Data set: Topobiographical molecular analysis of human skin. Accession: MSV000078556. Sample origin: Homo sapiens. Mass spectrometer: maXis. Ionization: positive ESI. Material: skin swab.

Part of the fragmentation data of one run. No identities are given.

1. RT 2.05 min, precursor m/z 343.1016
#Peak m/z  Abund
163.0741  999
105.0322  655
181.0477  419
164.0780  214
325.0866  134
199.0622  104
193.0473  87
327.0887  80
324.9182  67
160.0485  58
123.0396  56
329.1699  56
204.0296  52
106.0360  48
110.0610  47
227.1740  47
139.0360  45
256.0668  45

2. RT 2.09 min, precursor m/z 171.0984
#Peak m/z  Abund
171.0987  999
169.0484  119
141.0536  112
142.0554  40
109.0257  29
125.0592  28
126.0293  28
111.0056  27
151.0409  21
109.0611  14
139.0337  13
105.0675  9
153.0887  9
155.1121  9
142.9976  9
100.1081  9
119.0825  8
138.0508  8

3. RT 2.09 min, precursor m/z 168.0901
#Peak m/z  Abund
168.0895  999
149.1156  597
111.0067  161
150.1184  152
141.0531  133
117.0909  103
166.0907  67
123.0422  53
132.0629  53
126.0288  52
147.0317  52
154.0221  49
125.0604  48
109.0257  44
112.0423  40
151.0730  34
165.9677  33
94.0365  31

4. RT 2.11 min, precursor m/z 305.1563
#Peak m/z  Abund
305.1558  999
137.0586  691
122.0346  82
94.0393  75
138.0615  67
149.0569  33
253.0882  31
273.1128  30
123.0401  29
153.0669  27
213.0914  27
271.0988  24

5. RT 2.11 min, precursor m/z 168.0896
#Peak m/z  Abund
168.0893  999
149.1160  950
117.0886  174
131.1048  145
141.0676  88
125.0924  70
121.0505  57
103.0374  53
126.0298  49
153.0898  48
109.0644  46
111.0071  46
123.0781  42
132.0601  42
118.0905  40
112.0453  38
115.0049  38
116.9615  38

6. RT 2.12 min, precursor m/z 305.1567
#Peak m/z  Abund
137.0585  999
305.1566  991
122.0352  150
138.0622  149
273.1115  97
94.0401  90
123.0388  68
153.0691  53
152.0608  53
241.0809  50
167.0607  43
303.1381  38
127.0351  34
149.0610  33
181.0624  33
169.0596  32
130.0649  31
168.0630  31

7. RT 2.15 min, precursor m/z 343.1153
#Peak m/z  Abund
163.0736  999
105.0329  300
164.0769  113
343.1150  110
193.0455  93
171.0967  79
123.0423  58
181.0449  50
341.1634  47
327.0787  46
166.0549  42
183.0615  41
125.0613  39
189.0865  39
193.0852  39
245.0953  39
185.0835  38
199.0621  38

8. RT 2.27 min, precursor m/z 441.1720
#Peak m/z  Abund
441.1716  999
393.0959  102
259.0424  92
265.1400  92
342.0645  88
396.2122  88
269.1352  85
207.0823  82
219.0080  82
253.0672  82
295.0268  82
318.0879  82
439.2087  82
133.0649  78
188.1252  78
204.0238  75
212.0527  75
239.0109  75

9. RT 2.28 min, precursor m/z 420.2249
#Peak m/z  Abund
291.0837  999
420.2257  310
123.0432  236
139.0392  223
257.1356  180
417.1890  174
207.0694  168
263.0954  124
161.0611  105
372.8733  105
134.0421  102
292.0905  102
239.1246  99
258.1397  99
105.0320  93
250.0658  90
401.2137  84
124.0436  81

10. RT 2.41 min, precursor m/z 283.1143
#Peak m/z  Abund
283.1138  999
281.1351  528
265.1388  231
128.0629  66
209.0492  64
136.0886  61
142.1240  61
228.0229  61
135.1140  59
199.0789  59
229.0749  59
260.0804  59
190.0939  57
207.0624  57
245.0683  57
258.0739  57
103.0758  54
122.0317  54

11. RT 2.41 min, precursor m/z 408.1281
#Peak m/z  Abund
408.1277  999
250.0689  719
268.0797  714
124.0390  630
251.0739  251
106.0251  221
175.0691  143
251.1039  143
109.0254  138
252.1011  138
129.1021  128
291.1808  128
127.0354  123
151.0692  123
339.1550  123
119.0305  118
120.0565  118
135.0770  118

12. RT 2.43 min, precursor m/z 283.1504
#Peak m/z  Abund
283.1509  999
281.1348  247
265.1376  243
268.0734  82
240.1251  60
160.0587  56
249.1475  56
127.0345  54
173.0678  54
225.1145  54
248.1426  54
101.0352  52
137.0576  52
134.0300  50
231.1076  50
281.1864  50
101.0592  48
149.0880  48
